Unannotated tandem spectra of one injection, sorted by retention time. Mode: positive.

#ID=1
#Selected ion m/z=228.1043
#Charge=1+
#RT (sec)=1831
Peak m/z	I(rel)
100.0741	0.049
101.1346	0.067
112.0685	0.147
120.9849	0.075
126.1690	0.037
127.0910	0.040
128.0638	0.081
140.1383	0.050
141.9540	0.030
150.0524	0.057
151.1870	0.056
152.0326	0.036
154.1226	0.133
155.1419	0.059
160.0153	0.031
167.9031	0.365
169.0920	0.260
170.0859	0.450
175.1482	0.060
182.0276	0.198
183.0223	0.052
185.9786	0.149
187.0069	0.191
188.0613	0.058
192.1228	0.195
194.1719	0.040
196.0551	0.048
199.0082	0.047
200.0679	0.258
205.0944	0.058
210.1921	1.000
211.1439	0.458
222.1230	0.087
//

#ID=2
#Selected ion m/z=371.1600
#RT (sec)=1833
Peak m/z	I(rel)
123.0175	0.143
128.9557	0.202
146.9093	0.208
158.9294	0.218
161.1163	0.146
162.0524	0.278
163.1155	0.161
165.0674	0.181
175.0690	0.173
177.0998	0.165
204.1270	0.161
209.0899	0.172
216.1655	0.189
234.2267	0.221
235.1440	0.255
239.0590	0.258
241.1180	0.216
243.2174	0.254
244.2437	0.221
255.0822	0.245
258.2313	0.255
259.0992	0.959
260.1661	0.206
268.2650	0.319
274.1815	0.149
279.0971	0.144
283.0244	0.374
288.2264	0.282
288.9415	0.298
297.1713	0.355
311.1544	0.615
312.0752	0.165
313.1522	0.165
329.1631	0.244
353.0976	1.000
354.9754	0.899
//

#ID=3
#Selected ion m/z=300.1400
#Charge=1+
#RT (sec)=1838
Peak m/z	I(rel)
90.0195	0.040
100.0602	0.052
105.9743	0.070
110.0135	0.139
113.9935	0.054
138.0276	0.111
147.1116	0.096
168.0858	0.132
169.9043	0.097
180.1205	0.319
188.1546	0.125
192.0060	0.319
196.2413	0.074
200.1376	0.197
210.0982	0.520
211.1618	0.154
222.0647	0.112
242.1449	0.143
245.0856	0.242
254.2310	0.252
256.2118	0.156
264.2736	0.144
282.2346	0.635
283.1375	1.000
//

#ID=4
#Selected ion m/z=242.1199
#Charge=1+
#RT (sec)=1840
Peak m/z	I(rel)
98.1051	0.110
106.1101	0.043
122.0425	0.036
128.1290	0.073
139.0926	0.057
142.1739	0.092
151.0118	0.033
155.9656	0.030
157.9052	0.034
159.0500	0.036
169.1922	0.213
170.1750	0.070
176.0772	0.032
178.1987	0.036
181.9689	1.000
183.0433	0.270
184.1277	0.033
185.1710	0.050
196.0945	0.070
200.1453	0.059
206.2570	0.109
207.1887	0.065
212.1954	0.039
214.2234	0.045
223.2701	0.103
224.2291	0.764
225.0923	0.345
//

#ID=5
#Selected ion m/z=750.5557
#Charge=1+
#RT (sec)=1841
Peak m/z	I(rel)
303.2485	0.415
371.1929	0.115
381.1479	0.108
427.3392	0.117
444.2156	0.097
445.1008	0.091
506.3138	0.123
519.3970	0.097
533.2468	0.114
562.8311	0.285
573.2170	0.137
576.4971	0.167
584.3673	0.085
613.3503	0.130
614.2997	0.215
615.0333	0.088
626.5176	0.181
635.1431	0.092
660.5488	0.104
662.2262	0.179
663.4337	0.252
665.0129	0.212
665.7230	0.185
676.4752	0.170
686.6639	0.115
687.6631	0.103
690.4299	0.754
692.4671	0.657
706.6251	0.094
707.5283	0.109
708.5431	0.133
714.3283	0.229
715.4977	0.151
723.6804	0.094
732.5059	1.000
733.5883	0.461
//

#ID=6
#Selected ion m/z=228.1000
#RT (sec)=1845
Peak m/z	I(rel)
88.0521	0.061
96.0963	0.034
109.0002	0.079
112.0529	0.057
123.1255	0.041
132.9259	0.030
133.9613	0.082
136.0902	0.053
140.1629	0.302
141.1502	0.068
149.1108	0.075
154.0160	0.099
159.9496	0.033
163.9785	0.057
167.1173	0.070
168.0348	0.465
169.1036	0.349
170.0598	0.575
175.0760	0.089
180.0067	0.099
182.1834	0.212
183.0280	0.164
185.1323	0.114
192.2187	0.208
200.1613	0.206
210.2034	1.000
211.1779	0.649
//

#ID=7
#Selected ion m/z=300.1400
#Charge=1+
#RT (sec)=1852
Peak m/z	I(rel)
98.1327	0.084
123.1133	0.039
125.1179	0.151
136.9648	0.049
142.0106	0.099
158.9081	0.255
168.0620	0.078
179.2135	0.094
196.2053	0.179
200.1934	0.135
222.2530	0.052
229.2227	0.079
237.2732	0.139
238.2328	0.046
240.0180	0.040
241.2616	0.088
245.2265	0.075
254.2828	0.050
257.0545	0.291
265.1299	0.345
265.8711	0.056
281.3039	0.103
282.3197	1.000
283.1632	0.510
285.2443	0.111
//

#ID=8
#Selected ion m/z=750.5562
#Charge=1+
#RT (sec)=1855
Peak m/z	I(rel)
218.2471	0.051
268.9861	0.057
272.0385	0.054
348.2294	0.064
404.0672	0.064
433.4648	0.070
443.3267	0.106
518.4742	0.056
520.3640	0.060
521.3869	0.067
522.3835	0.102
535.3223	0.054
614.2634	0.099
615.0706	0.092
620.4941	0.121
626.6826	0.146
633.8668	0.057
647.6902	0.058
649.4169	0.082
650.4901	0.067
663.2936	0.245
664.1857	0.119
665.3168	0.189
668.4005	0.068
676.5660	0.094
690.4957	0.342
691.3979	0.135
692.4032	0.269
704.2635	0.074
706.5118	0.118
714.4871	0.147
715.5285	0.139
731.9949	0.250
732.7582	0.455
733.6296	0.210
750.5566	1.000
//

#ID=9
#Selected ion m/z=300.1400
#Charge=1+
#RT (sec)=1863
Peak m/z	I(rel)
95.9490	0.072
98.0338	0.058
100.0721	0.049
121.0713	0.055
139.0341	0.242
141.0291	0.241
163.1143	0.485
184.0310	0.112
197.0963	0.045
210.1808	0.103
218.2269	0.032
222.1188	0.137
225.2354	0.223
226.1075	0.108
227.8835	0.054
239.1179	0.141
257.1015	0.082
258.1586	0.123
258.9368	0.034
264.1440	0.112
266.2698	0.046
283.2326	1.000
//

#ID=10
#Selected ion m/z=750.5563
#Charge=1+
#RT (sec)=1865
Peak m/z	I(rel)
272.2588	0.109
367.2518	0.123
390.1833	0.112
404.2903	0.114
419.2086	0.159
443.4183	0.146
490.4341	0.179
506.3828	0.179
529.5663	0.107
549.2756	0.108
564.3708	0.197
603.3378	0.119
609.4752	0.136
614.3538	0.454
615.2714	0.186
618.5873	0.116
620.5071	0.184
626.6667	0.452
632.7125	0.108
636.1130	0.116
661.7991	0.103
663.5410	0.429
665.3483	0.496
674.4806	0.218
675.8101	0.271
688.4664	0.118
690.6485	0.422
691.5240	0.304
692.3726	0.724
693.2995	0.148
714.7503	0.288
715.6578	0.288
731.7538	0.158
732.5748	1.000
733.5678	0.504
741.6418	0.348
//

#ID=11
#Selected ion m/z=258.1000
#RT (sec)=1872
Peak m/z	I(rel)
74.0309	0.033
98.1129	0.070
128.0427	0.033
137.0339	0.062
155.1810	0.051
156.1756	0.050
158.1476	0.031
163.1785	0.051
168.0376	0.148
180.1573	0.050
185.1945	0.045
187.8368	0.039
193.2305	0.039
196.2280	0.053
198.1125	0.077
199.0793	0.147
201.1715	0.050
213.1374	0.145
214.0335	0.060
215.1042	0.096
219.0550	0.046
222.2622	0.043
223.1723	0.137
230.0964	0.096
235.9809	0.047
240.0976	0.634
241.1103	1.000
//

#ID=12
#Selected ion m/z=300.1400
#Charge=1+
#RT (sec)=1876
Peak m/z	I(rel)
80.9766	0.144
101.1053	0.124
110.9692	0.080
112.9462	0.302
114.0946	0.222
126.1023	0.137
139.9248	0.208
142.0225	0.138
151.0107	0.200
163.0370	0.294
168.0949	0.209
171.1975	0.200
208.0249	0.312
212.0353	0.271
225.0450	0.119
226.0310	0.144
227.1656	0.564
236.0864	0.187
238.0778	0.070
240.2177	0.568
254.2474	0.089
265.2599	0.461
282.1315	0.282
283.1447	1.000
//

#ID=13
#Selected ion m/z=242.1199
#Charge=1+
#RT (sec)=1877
Peak m/z	I(rel)
98.0734	0.160
109.0582	0.045
112.0145	0.069
126.1565	0.056
127.0455	0.064
128.1006	0.051
130.1315	0.035
139.1185	0.053
140.0623	0.088
141.0509	0.030
149.0078	0.073
152.0967	0.035
153.1864	0.057
153.9647	0.039
155.1141	0.085
168.0813	0.063
169.0526	0.305
181.9615	1.000
183.0872	0.197
184.1533	0.087
185.8257	0.041
194.0978	0.038
196.1349	0.134
198.0944	0.039
200.0842	0.236
206.1804	0.179
210.1730	0.050
214.0269	0.069
222.9492	0.185
224.1253	0.883
225.1412	0.438
225.7924	0.034
//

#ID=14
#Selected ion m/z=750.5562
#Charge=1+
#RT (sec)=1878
Peak m/z	I(rel)
249.2655	0.063
361.2966	0.057
390.3091	0.067
414.3228	0.064
460.3901	0.102
473.3041	0.055
521.3896	0.069
535.4099	0.077
565.7967	0.061
573.5815	0.066
607.5001	0.090
614.4167	0.199
615.2881	0.120
626.6309	0.149
632.9620	0.058
636.2839	0.057
662.6619	0.103
663.5305	0.159
665.1401	0.258
687.5128	0.113
690.5975	0.525
691.5898	0.066
692.5585	0.378
702.2136	0.074
704.6590	0.097
708.0555	0.130
714.4938	0.058
715.6366	0.061
722.2633	0.076
723.6143	0.071
731.6560	0.110
732.4957	0.271
733.4633	0.489
739.1100	0.071
741.9381	0.095
750.5667	1.000
//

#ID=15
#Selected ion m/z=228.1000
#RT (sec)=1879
Peak m/z	I(rel)
100.0879	0.062
114.0146	0.101
116.1191	0.182
122.0245	0.036
123.0260	0.051
125.0952	0.069
137.1759	0.059
138.1129	0.036
140.9084	0.039
152.0826	0.061
153.0627	0.035
156.1182	0.054
167.9847	0.506
169.0968	0.425
170.1118	0.541
175.2225	0.087
182.1934	0.158
184.2337	0.090
186.0445	0.164
187.0519	0.265
188.0254	0.059
192.0512	0.444
193.1299	0.167
199.1911	0.085
200.1843	0.117
210.0343	1.000
211.2230	0.815
224.0791	0.037
//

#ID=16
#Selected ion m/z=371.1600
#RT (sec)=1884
Peak m/z	I(rel)
122.9803	0.089
129.0317	0.138
135.0975	0.062
137.0847	0.069
147.0789	0.140
158.8788	0.119
161.1258	0.066
162.0851	0.057
177.1264	0.066
181.1817	0.058
195.1734	0.062
211.0627	0.056
217.2510	0.056
223.1294	0.078
235.1097	0.067
239.1304	0.060
241.1687	0.097
245.2403	0.059
255.0871	0.087
258.3165	0.083
259.1966	0.409
260.1974	0.110
268.2394	0.189
283.2059	0.195
288.1803	0.081
289.0733	0.118
297.1992	0.153
311.2261	0.150
312.1547	0.096
313.2657	0.104
329.2701	0.067
335.2421	0.083
353.2029	0.453
354.2986	0.067
355.0694	0.327
371.1645	1.000
//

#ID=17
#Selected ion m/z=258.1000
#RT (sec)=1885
Peak m/z	I(rel)
73.0283	0.037
115.0698	0.047
123.9825	0.030
126.0935	0.038
147.0632	0.142
152.9400	0.031
159.0440	0.032
168.0029	0.049
170.1602	0.048
171.0124	0.032
174.0373	0.038
181.1552	0.058
182.9301	0.105
184.1453	0.066
184.9604	0.052
186.0326	0.036
194.1909	0.051
197.9433	0.188
199.0389	0.041
210.1059	0.036
213.0572	0.110
217.8253	0.055
229.2120	0.037
230.1741	0.086
239.1156	0.044
240.1277	0.528
241.1241	1.000
//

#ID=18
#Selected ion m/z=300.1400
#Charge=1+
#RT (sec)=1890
Peak m/z	I(rel)
78.0203	0.049
114.0259	0.053
123.0992	0.062
135.0436	0.080
146.0614	0.058
176.1086	0.046
189.1162	0.038
210.2074	0.031
213.1425	0.109
239.8606	0.396
242.2111	0.114
244.9650	0.367
246.1537	0.114
255.1707	0.224
255.9436	0.190
257.0269	0.097
258.0449	0.323
259.1187	0.056
264.1649	0.163
282.0825	0.255
283.1922	0.900
300.1367	1.000
//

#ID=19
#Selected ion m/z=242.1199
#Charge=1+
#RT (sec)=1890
Peak m/z	I(rel)
105.0063	0.031
106.0899	0.076
111.0847	0.038
124.0887	0.063
159.0690	0.033
165.0997	0.032
169.0905	0.121
170.0238	0.091
174.1544	0.053
181.0751	0.062
182.0194	1.000
183.0938	0.390
184.0931	0.164
185.2303	0.058
194.0867	0.053
196.0858	0.205
199.1537	0.056
200.1390	0.247
201.0085	0.051
206.1604	0.129
207.1235	0.044
214.0826	0.052
224.2281	0.667
225.2370	0.279
//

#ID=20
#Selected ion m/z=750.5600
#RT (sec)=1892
Peak m/z	I(rel)
292.9184	0.081
296.0841	0.069
334.2441	0.078
371.3774	0.099
468.9984	0.142
477.4232	0.070
478.7692	0.087
529.3497	0.072
590.4199	0.098
604.8882	0.089
614.2114	0.152
620.4097	0.189
626.6401	0.119
636.2535	0.089
650.6848	0.076
662.4679	0.129
663.4058	0.191
665.2030	0.511
665.8511	0.083
676.5471	0.111
677.9338	0.083
688.6277	0.144
690.3624	0.400
691.2479	0.086
692.3684	0.524
693.3111	0.197
697.3661	0.089
704.2165	0.100
714.0641	0.080
714.8479	0.108
723.6503	0.070
731.9856	0.120
732.6674	1.000
733.6120	0.227
734.8701	0.077
741.2751	0.227
//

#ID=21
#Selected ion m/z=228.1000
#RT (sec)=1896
Peak m/z	I(rel)
99.0561	0.059
110.0899	0.061
112.1243	0.063
122.0541	0.031
124.0600	0.091
128.1337	0.036
139.0732	0.108
151.0558	0.067
152.0845	0.105
154.1218	0.115
164.1080	0.072
165.0541	0.031
166.1176	0.034
166.9580	0.081
168.0490	0.627
169.1793	0.230
170.1031	0.632
182.1114	0.102
186.0384	0.107
186.9082	0.173
192.1632	0.220
193.1243	0.060
210.1039	1.000
211.1340	0.468
//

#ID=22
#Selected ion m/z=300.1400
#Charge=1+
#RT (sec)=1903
Peak m/z	I(rel)
112.0299	0.044
116.0046	0.046
127.0674	0.058
138.8782	0.058
140.0823	0.074
154.9921	0.095
156.0446	0.038
168.1527	0.136
169.0332	0.079
175.1980	0.040
198.9702	0.035
219.0302	0.038
223.1447	0.064
223.7776	0.045
235.9713	0.071
240.0143	0.784
241.0624	0.265
245.0533	0.394
254.0689	0.092
258.0815	0.108
259.2031	0.100
262.0793	0.055
265.1685	0.098
282.2896	0.654
283.2217	1.000
//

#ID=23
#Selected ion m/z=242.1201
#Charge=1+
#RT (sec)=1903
Peak m/z	I(rel)
97.9878	0.126
110.1265	0.038
122.0196	0.063
133.1133	0.042
155.9002	0.082
164.1325	0.034
165.8649	0.078
169.0731	0.133
170.0655	0.033
180.9787	0.050
182.0147	1.000
183.0628	0.182
184.0155	0.110
197.1544	0.062
200.0585	0.195
200.9319	0.058
206.0338	0.095
207.0519	0.032
210.1012	0.037
224.0754	0.653
225.0585	0.377
//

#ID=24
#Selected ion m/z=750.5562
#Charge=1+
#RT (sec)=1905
Peak m/z	I(rel)
357.1975	0.095
402.2842	0.091
420.4626	0.085
453.4211	0.109
474.4517	0.125
493.2895	0.093
494.2350	0.128
505.4535	0.100
518.5912	0.135
519.9359	0.086
538.3383	0.085
575.4666	0.174
602.2922	0.099
614.2568	0.320
615.1494	0.240
626.6039	0.161
633.3010	0.099
635.4344	0.094
663.3569	0.493
665.1830	0.400
666.1894	0.084
674.6063	0.082
688.6288	0.181
690.4142	0.267
691.1767	0.357
692.3751	0.416
693.4125	0.221
704.5509	0.136
708.3107	0.104
714.6288	0.092
715.5831	0.323
718.8849	0.090
731.7548	0.343
732.6632	1.000
733.4966	0.318
741.2214	0.149
//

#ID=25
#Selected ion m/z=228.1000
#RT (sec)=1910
Peak m/z	I(rel)
84.0876	0.044
87.0691	0.051
99.0424	0.081
110.1012	0.054
111.1277	0.122
114.0166	0.091
115.1280	0.089
121.1245	0.036
126.1183	0.040
128.1345	0.060
137.0235	0.049
142.8797	0.075
152.0432	0.143
153.1565	0.033
155.1127	0.109
155.9518	0.071
156.8148	0.036
168.0255	0.511
169.1366	0.240
170.0593	0.516
171.1721	0.106
175.1710	0.135
175.8736	0.035
182.2336	0.376
187.1196	0.327
192.2434	0.631
193.1754	0.313
200.2414	0.104
210.0487	0.793
211.1776	1.000
224.2102	0.038
//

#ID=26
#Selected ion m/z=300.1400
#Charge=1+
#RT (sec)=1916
Peak m/z	I(rel)
160.1124	0.268
169.1245	0.355
178.0945	0.372
198.1344	0.109
217.9385	0.400
227.2248	0.182
239.0982	0.164
239.8437	0.139
245.0086	0.534
254.1621	0.452
258.1378	0.281
265.2812	0.051
267.9795	0.341
282.2004	1.000
283.1879	0.948
//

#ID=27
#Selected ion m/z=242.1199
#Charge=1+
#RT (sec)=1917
Peak m/z	I(rel)
98.0757	0.085
108.1066	0.044
137.0097	0.031
142.1822	0.077
156.0899	0.041
169.0024	0.174
178.0286	0.097
182.0616	1.000
183.0706	0.136
184.0376	0.116
193.9237	0.064
197.0965	0.060
200.2207	0.209
200.8878	0.054
205.2467	0.032
206.1553	0.140
224.2373	0.758
225.1906	0.140
//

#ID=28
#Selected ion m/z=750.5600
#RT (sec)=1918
Peak m/z	I(rel)
405.2090	0.180
485.4164	0.136
518.2730	0.136
519.7592	0.164
530.3760	0.160
562.4266	0.152
564.2374	0.133
613.3598	0.125
614.0770	0.262
615.0922	0.322
616.1545	0.227
620.3793	0.293
626.6675	0.227
630.4321	0.331
632.4129	0.139
634.4291	0.244
652.3438	0.143
662.8124	0.286
663.6665	0.347
665.0756	0.681
672.5825	0.128
676.4020	0.204
690.2598	0.832
691.4264	0.603
692.3241	0.801
693.3070	0.289
694.6928	0.148
704.5710	0.190
706.4538	0.142
714.6573	0.161
715.4890	0.203
723.5984	0.143
729.0482	0.172
731.6925	0.411
732.5557	1.000
733.4373	0.402
//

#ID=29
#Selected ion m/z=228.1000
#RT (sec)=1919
Peak m/z	I(rel)
98.9428	0.062
100.1089	0.034
103.1348	0.098
109.9922	0.101
115.0502	0.040
117.0168	0.040
126.0139	0.057
142.1086	0.081
152.1732	0.038
157.1047	0.044
164.9625	0.077
166.1718	0.076
168.1688	0.688
170.1467	0.328
171.1556	0.037
182.0934	0.114
183.0571	0.074
184.9518	0.069
186.1457	0.216
187.0629	0.458
187.8151	0.034
191.0091	0.067
192.1285	0.329
193.1432	0.121
199.1146	0.033
200.1149	0.254
210.0516	1.000
211.0953	0.511
//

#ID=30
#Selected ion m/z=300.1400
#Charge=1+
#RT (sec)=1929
Peak m/z	I(rel)
102.1024	0.044
126.0998	0.106
137.0288	0.041
150.0357	0.140
150.9164	0.090
160.0978	0.050
163.9891	0.073
168.0170	0.026
185.9922	0.148
196.0712	0.078
217.9011	0.017
221.9024	0.074
227.1318	0.139
240.0674	0.074
245.0513	0.118
246.2086	0.059
282.0909	0.125
283.2346	0.343
300.1373	1.000
//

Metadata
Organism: Homo sapiens
Mass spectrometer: LTQ Velos ETD
Clinical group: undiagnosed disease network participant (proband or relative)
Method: LC-MS/MS lipidomics positive mode
Material: blood plasma
Title: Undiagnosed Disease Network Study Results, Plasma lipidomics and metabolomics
